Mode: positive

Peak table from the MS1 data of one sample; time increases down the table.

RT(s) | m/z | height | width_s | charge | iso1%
1089 | 669.622 | 6.1e0 | 7 | - | -
1090 | 171.992 | 2.5e1 | 3 | - | -
1090 | 262.862 | 2.1e1 | 10 | - | -
1090 | 130.011 | 9.9e0 | 6 | - | -
1090 | 244.867 | 2.7e1 | 7 | - | -
1090 | 235.871 | 1.3e1 | 4 | - | -
1090 | 247.937 | 1.0e1 | 5 | - | -
1090 | 153.953 | 8.1e0 | 4 | - | -
1091 | 318.788 | 3.8e1 | 7 | - | -
1091 | 117.938 | 2.7e1 | 4 | - | -
1091 | 103.957 | 8.0e0 | 4 | - | -
1092 | 260.880 | 2.2e1 | 4 | - | -
1092 | 256.890 | 3.1e1 | 3 | - | -
1092 | 169.981 | 2.2e1 | 4 | - | -
1093 | 184.981 | 2.1e1 | 4 | - | -
1093 | 126.962 | 1.5e1 | 5 | - | -
1093 | 146.978 | 1.1e1 | 5 | - | -
1093 | 115.969 | 4.0e1 | 7 | - | -
1093 | 100.511 | 1.9e1 | 3 | - | -
1093 | 110.519 | 8.9e0 | 8 | - | -
1095 | 143.961 | 4.8e1 | 18 | - | -
1095 | 112.015 | 1.2e1 | 5 | - | -
1095 | 145.932 | 3.9e1 | 5 | - | -
1095 | 117.939 | 2.6e1 | 5 | - | -
1096 | 480.719 | 2.4e1 | 5 | - | -
1096 | 124.957 | 7.1e0 | 6 | - | -
1096 | 118.948 | 1.6e1 | 5 | - | -
1097 | 112.959 | 2.9e1 | 7 | - | -
1097 | 140.956 | 2.0e1 | 6 | - | -
1097 | 127.968 | 6.1e0 | 3 | - | -
1098 | 157.999 | 1.4e1 | 4 | - | -
1098 | 141.001 | 1.3e1 | 6 | - | -
1099 | 155.970 | 5.9e0 | 4 | - | -
1100 | 137.963 | 1.2e1 | 3 | - | -
1100 | 107.949 | 8.5e0 | 4 | - | -
1100 | 100.510 | 8.1e0 | 11 | - | -
1100 | 176.974 | 5.1e0 | 3 | - | -
1100 | 115.969 | 2.8e1 | 3 | - | -
1100 | 118.943 | 2.3e1 | 4 | - | -
1101 | 256.895 | 2.1e1 | 5 | - | -
